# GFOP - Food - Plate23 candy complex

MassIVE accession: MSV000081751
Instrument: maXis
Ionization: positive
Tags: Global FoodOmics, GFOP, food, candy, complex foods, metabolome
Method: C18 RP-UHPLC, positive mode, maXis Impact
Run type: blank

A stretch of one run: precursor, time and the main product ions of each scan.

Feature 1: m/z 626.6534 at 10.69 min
m/z (Th) | Abundance
190.902 | 10
332.957 | 4
394.974 | 4
476.994 | 4
477.990 | 5
478.983 | 4
541.006 | 15
542.011 | 8
558.987 | 4
559.017 | 5
623.030 | 100
624.031 | 56
625.034 | 8

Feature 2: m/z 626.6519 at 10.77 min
m/z (Th) | Abundance
190.902 | 18
415.975 | 5
456.996 | 5
478.995 | 6
541.009 | 18
542.012 | 11
559.012 | 6
622.028 | 6
623.032 | 100
623.389 | 5
624.036 | 76
625.031 | 6

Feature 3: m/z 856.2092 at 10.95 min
m/z (Th) | Abundance
167.056 | 3
223.064 | 6
224.063 | 2
225.046 | 2
285.009 | 5
287.009 | 3
299.062 | 10
300.063 | 5
301.060 | 7
355.069 | 16
356.070 | 15
357.068 | 17
358.068 | 7
359.025 | 6
359.071 | 3
360.030 | 4
361.027 | 8
371.101 | 5
372.100 | 5
373.099 | 7
374.098 | 3
375.087 | 2
429.086 | 4
430.093 | 2
431.085 | 4
432.088 | 2
447.122 | 4
856.208 | 100

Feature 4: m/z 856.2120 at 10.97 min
m/z (Th) | Abundance
149.043 | 7
190.901 | 8
223.062 | 9
224.067 | 9
285.012 | 6
287.005 | 8
298.086 | 7
299.062 | 12
301.065 | 16
355.069 | 29
356.070 | 18
357.070 | 23
358.071 | 11
359.030 | 14
360.031 | 11
361.028 | 10
365.092 | 6
371.100 | 8
373.101 | 6
856.208 | 100

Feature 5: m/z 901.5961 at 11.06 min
m/z (Th) | Abundance
87.043 | 3
475.290 | 4
649.414 | 3
901.598 | 100

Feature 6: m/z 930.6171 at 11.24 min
m/z (Th) | Abundance
200.121 | 3
365.110 | 3
475.292 | 3
928.652 | 4
930.616 | 100

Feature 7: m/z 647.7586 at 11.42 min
m/z (Th) | Abundance
365.105 | 4
533.321 | 4
632.076 | 8
632.422 | 7
645.499 | 6
647.758 | 100

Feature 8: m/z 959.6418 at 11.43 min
m/z (Th) | Abundance
467.311 | 5
649.414 | 4
670.962 | 3
957.669 | 23
957.997 | 47
959.641 | 100

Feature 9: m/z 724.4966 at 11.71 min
m/z (Th) | Abundance
380.246 | 3
409.261 | 5
429.293 | 3
447.287 | 3
467.810 | 3
493.324 | 4
496.331 | 4
512.680 | 3
525.350 | 5
525.855 | 6
554.372 | 3
583.384 | 5
583.892 | 4
584.406 | 3
641.434 | 3
679.459 | 3
685.437 | 25
686.432 | 15
699.476 | 4
724.498 | 100

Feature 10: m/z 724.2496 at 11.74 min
m/z (Th) | Abundance
409.269 | 3
467.309 | 2
525.349 | 2
551.324 | 2
554.375 | 3
612.427 | 2
685.438 | 100
686.439 | 36
687.446 | 7
724.247 | 57

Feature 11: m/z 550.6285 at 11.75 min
m/z (Th) | Abundance
550.627 | 100

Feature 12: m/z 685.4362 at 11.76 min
m/z (Th) | Abundance
685.268 | 1
685.436 | 100

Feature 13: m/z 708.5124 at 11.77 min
m/z (Th) | Abundance
439.199 | 9
495.267 | 65
496.272 | 21
497.272 | 6
551.328 | 73
552.331 | 25
553.337 | 9
607.391 | 100
608.397 | 41
609.405 | 5
663.455 | 78
664.460 | 42
665.455 | 10
686.128 | 4
686.455 | 6
686.799 | 5
705.480 | 4
708.514 | 5

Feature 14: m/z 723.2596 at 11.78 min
m/z (Th) | Abundance
685.436 | 100
686.440 | 34
687.444 | 4

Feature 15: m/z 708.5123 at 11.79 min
m/z (Th) | Abundance
383.147 | 4
439.204 | 11
440.213 | 3
495.212 | 5
495.266 | 85
496.272 | 26
497.262 | 4
551.329 | 100
552.332 | 32
553.337 | 8
607.391 | 82
608.399 | 34
609.396 | 5
610.400 | 3
663.452 | 78
664.455 | 35
665.467 | 8
686.118 | 6
686.452 | 10
686.796 | 3
705.467 | 8
705.798 | 10
706.130 | 6
706.468 | 3
708.507 | 5

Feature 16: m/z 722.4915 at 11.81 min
m/z (Th) | Abundance
551.324 | 3
607.392 | 2
663.452 | 2
685.436 | 100
686.439 | 29

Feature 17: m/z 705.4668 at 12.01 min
m/z (Th) | Abundance
481.308 | 7
495.265 | 6
551.320 | 6
607.398 | 7
690.127 | 8
690.466 | 8
705.466 | 100

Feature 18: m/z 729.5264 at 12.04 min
m/z (Th) | Abundance
183.172 | 4
411.348 | 3
433.338 | 4
439.381 | 23
440.381 | 8
461.361 | 13
462.363 | 5
661.539 | 100
662.544 | 52
663.551 | 12
685.436 | 45
686.439 | 26
687.440 | 8
705.473 | 5
705.806 | 3
706.131 | 4
727.476 | 8
727.984 | 3

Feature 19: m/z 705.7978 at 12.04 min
m/z (Th) | Abundance
87.045 | 4
394.231 | 4
423.274 | 4
475.292 | 4
510.335 | 3
510.850 | 5
607.390 | 6
690.127 | 8
690.451 | 7
690.797 | 5
691.125 | 4
705.800 | 100

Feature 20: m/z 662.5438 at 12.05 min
m/z (Th) | Abundance
183.175 | 11
184.178 | 4
411.349 | 7
412.353 | 4
433.329 | 8
439.380 | 68
440.382 | 15
441.379 | 4
461.357 | 33
462.363 | 7
467.410 | 5
468.407 | 3
495.434 | 4
517.431 | 3
662.543 | 100

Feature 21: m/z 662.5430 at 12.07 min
m/z (Th) | Abundance
85.102 | 2
95.086 | 3
109.102 | 3
183.174 | 17
383.312 | 2
411.341 | 7
433.328 | 4
439.308 | 2
439.379 | 59
440.335 | 2
440.384 | 13
441.385 | 4
461.360 | 31
462.367 | 14
463.365 | 3
467.415 | 4
489.398 | 3
495.447 | 5
517.421 | 3
662.542 | 100

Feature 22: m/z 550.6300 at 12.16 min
m/z (Th) | Abundance
550.630 | 100

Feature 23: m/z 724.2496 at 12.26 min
m/z (Th) | Abundance
474.319 | 9
475.281 | 6
510.323 | 7
661.539 | 16
679.458 | 7
685.436 | 70
686.441 | 20
687.444 | 7
709.487 | 10
709.811 | 8
721.507 | 9
724.247 | 100

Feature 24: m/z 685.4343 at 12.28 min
m/z (Th) | Abundance
683.440 | 9
685.438 | 100

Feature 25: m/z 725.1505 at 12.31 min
m/z (Th) | Abundance
87.045 | 4
229.143 | 5
409.271 | 4
423.269 | 5
438.300 | 4
452.284 | 5
454.954 | 4
481.310 | 5
533.330 | 5
539.354 | 4
539.855 | 5
661.535 | 4
685.437 | 46
686.447 | 20
709.477 | 9
709.822 | 5
725.148 | 100

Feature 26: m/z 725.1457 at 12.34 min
m/z (Th) | Abundance
87.044 | 4
423.260 | 4
481.783 | 4
510.334 | 4
568.371 | 4
568.870 | 3
641.437 | 3
649.428 | 5
685.433 | 37
686.439 | 20
709.486 | 8
709.810 | 5
710.477 | 4
725.146 | 100

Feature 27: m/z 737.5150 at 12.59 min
m/z (Th) | Abundance
415.947 | 73
438.285 | 100
447.290 | 94
699.457 | 72
735.511 | 77

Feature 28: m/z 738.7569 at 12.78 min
m/z (Th) | Abundance
409.259 | 6
467.310 | 4
474.316 | 3
496.833 | 5
526.363 | 3
738.757 | 100
